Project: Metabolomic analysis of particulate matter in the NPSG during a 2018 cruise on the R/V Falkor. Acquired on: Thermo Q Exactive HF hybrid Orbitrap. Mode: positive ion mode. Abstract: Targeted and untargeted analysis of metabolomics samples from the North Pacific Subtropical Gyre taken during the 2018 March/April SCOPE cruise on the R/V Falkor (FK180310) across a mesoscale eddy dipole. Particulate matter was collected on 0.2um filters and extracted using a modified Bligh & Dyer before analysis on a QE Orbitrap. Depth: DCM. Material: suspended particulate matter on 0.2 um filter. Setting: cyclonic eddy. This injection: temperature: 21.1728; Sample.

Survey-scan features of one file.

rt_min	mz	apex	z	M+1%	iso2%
21.10	569.816	1.4e5	-	-	-
21.11	781.805	3.0e5	-	-	-
21.11	613.841	2.1e5	-	-	-
21.11	506.875	2.0e5	-	-	-
21.11	825.270	1.9e5	-	-	-
21.11	778.302	1.6e5	-	-	-
21.11	780.840	1.5e5	-	-	-
21.11	111.040	1.4e5	-	-	-
21.11	235.850	1.2e5	-	-	-
21.13	359.922	2.8e5	-	-	-
21.13	874.306	2.3e5	-	-	-
21.13	532.835	1.9e5	-	-	-
21.16	635.323	2.8e5	-	-	-
21.16	768.781	2.5e5	-	-	-
21.16	537.875	2.0e5	-	-	-
21.16	463.873	1.7e5	-	-	-
21.16	584.312	1.3e5	-	-	-
21.17	196.941	1.9e5	-	-	-
21.17	87.092	1.3e5	-	-	-
21.19	248.931	2.3e5	-	-	-
21.19	678.816	1.8e5	-	-	-
21.20	865.787	2.8e5	-	-	-
21.20	130.134	2.8e5	-	-	-
21.20	423.881	2.7e5	-	-	-
21.20	510.852	2.4e5	-	-	-
21.20	622.859	2.2e5	-	-	-
21.20	128.817	1.8e5	-	-	-
21.20	856.270	1.6e5	-	-	-
21.20	438.865	1.3e5	-	-	-
21.21	624.331	3.1e5	-	-	-
21.21	795.739	2.9e5	-	-	-
21.21	186.957	2.1e5	-	-	-
21.21	761.296	2.0e5	-	-	-
21.21	421.871	1.8e5	-	-	-
21.21	509.349	1.7e5	-	-	-
21.21	616.817	1.4e5	-	-	-
21.21	235.850	1.1e5	-	-	-
21.23	750.805	1.8e5	-	-	-
21.24	129.062	2.6e5	-	-	-
21.24	767.811	2.3e5	-	-	-
21.24	730.296	2.2e5	-	-	-
21.24	626.297	1.9e5	-	-	-
21.24	699.296	1.6e5	-	-	-
21.24	569.816	1.6e5	-	-	-
21.24	520.340	1.5e5	-	-	-
21.26	316.907	1.8e5	-	-	-
21.26	653.799	1.6e5	-	-	-
21.27	697.823	3.0e5	-	-	-
21.27	455.865	3.0e5	-	-	-
21.27	227.315	2.8e5	-	-	-
21.27	593.331	2.3e5	-	-	-
21.27	758.731	1.8e5	-	-	-
21.27	514.834	1.7e5	-	-	-
21.27	615.313	1.7e5	-	-	-
21.27	604.321	1.6e5	-	-	-
21.27	379.917	1.4e5	-	-	-
21.27	88.076	9.5e4	-	-	-
21.29	677.314	2.7e5	-	-	-
21.29	888.742	2.3e5	-	-	-
21.29	465.847	2.2e5	-	-	-
21.29	401.899	2.1e5	-	-	-
21.29	845.278	2.0e5	-	-	-
21.30	784.746	2.7e5	-	-	-
21.30	809.301	2.4e5	2	68	-
21.30	839.801	2.2e5	-	-	-
21.30	852.763	1.7e5	-	-	-
21.30	868.731	1.5e5	-	-	-
21.32	560.359	2.5e5	-	-	-
21.32	688.305	2.2e5	-	-	-
21.32	64.987	2.2e5	-	-	-
21.32	863.816	2.0e5	-	-	-
21.32	386.888	2.0e5	-	-	-
21.33	767.309	2.0e5	-	-	-
21.33	463.900	1.5e5	-	-	-
21.33	444.855	1.5e5	-	-	-
21.35	895.786	2.0e5	-	-	-
21.35	542.322	1.9e5	-	-	-
21.35	820.292	1.6e5	-	-	-
21.35	73.533	1.5e5	-	-	-
21.35	714.739	1.3e5	-	-	-
21.35	736.310	1.2e5	-	-	-
21.36	708.814	2.3e5	-	-	-
21.36	594.833	2.2e5	-	-	-
21.36	765.743	2.1e5	-	-	-
21.36	595.302	1.3e5	-	-	-
21.38	810.773	2.6e5	-	-	-
21.38	227.311	2.4e5	-	-	-
21.38	186.918	2.2e5	-	-	-
21.38	675.781	2.1e5	-	-	-
21.38	213.940	2.0e5	-	-	-
21.38	73.066	1.7e5	-	-	-
21.38	666.764	1.7e5	-	-	-
21.39	664.851	2.8e5	-	-	-
21.39	761.295	2.7e5	-	-	-
21.39	642.808	2.6e5	-	-	-
21.39	254.933	2.0e5	-	-	-
21.39	142.967	1.6e5	-	-	-
21.39	741.286	1.4e5	-	-	-
21.39	740.818	1.4e5	-	-	-
21.39	114.559	1.2e5	-	-	-
21.41	480.821	2.5e5	-	-	-
21.41	111.040	2.5e5	-	-	-
21.41	874.306	1.9e5	-	-	-
21.41	782.740	1.5e5	-	-	-
21.41	571.811	1.2e5	-	-	-
21.42	802.820	2.3e5	-	-	-
21.42	80.954	2.0e5	-	-	-
21.42	82.014	1.5e5	-	-	-
21.43	768.780	2.5e5	-	-	-
21.43	128.846	2.2e5	-	-	-
21.43	556.852	2.0e5	-	-	-
21.43	537.875	1.9e5	-	-	-
21.43	660.781	1.8e5	-	-	-
21.43	145.931	1.7e5	-	-	-
21.43	780.839	1.7e5	-	-	-
21.43	136.950	1.6e5	-	-	-
21.43	748.773	1.6e5	-	-	-
21.43	100.025	1.5e5	-	-	-
21.43	616.816	1.5e5	-	-	-
21.45	547.834	2.5e5	-	-	-
21.45	306.859	2.0e5	-	-	-
21.45	536.843	1.7e5	-	-	-
21.46	94.930	2.8e5	-	-	-
21.46	671.836	2.8e5	-	-	-
21.46	725.319	2.7e5	-	-	-
21.46	798.750	1.9e5	-	-	-
21.46	372.894	1.5e5	-	-	-
21.48	611.806	3.1e5	-	-	-
21.48	160.902	3.0e5	-	-	-
21.48	797.808	2.8e5	-	-	-
21.48	578.834	2.7e5	-	-	-
21.48	629.844	2.7e5	-	-	-
21.48	622.798	2.6e5	-	-	-
21.48	684.799	2.5e5	-	-	-
21.48	146.980	2.1e5	-	-	-
21.48	780.714	2.0e5	-	-	-
21.48	374.893	2.0e5	-	-	-
21.48	253.932	1.8e5	-	-	-
21.48	653.799	1.8e5	-	-	-
21.48	96.958	1.7e5	-	-	-
21.48	736.309	1.7e5	-	-	-
21.48	865.788	1.7e5	-	-	-
21.48	776.768	1.6e5	-	-	-
21.48	842.714	1.6e5	-	-	-
21.48	237.110	1.6e5	-	-	-
21.48	705.808	1.4e5	-	-	-
21.49	567.843	3.0e5	-	-	-
21.49	95.044	3.0e5	-	-	-
21.49	358.855	2.9e5	-	-	-
21.49	838.769	2.9e5	-	-	-
21.49	664.790	2.8e5	-	-	-
21.49	726.790	2.6e5	-	-	-
21.49	821.763	2.6e5	-	-	-
21.49	851.293	1.9e5	-	-	-
21.49	266.866	1.9e5	-	-	-
21.49	701.804	1.7e5	-	-	-
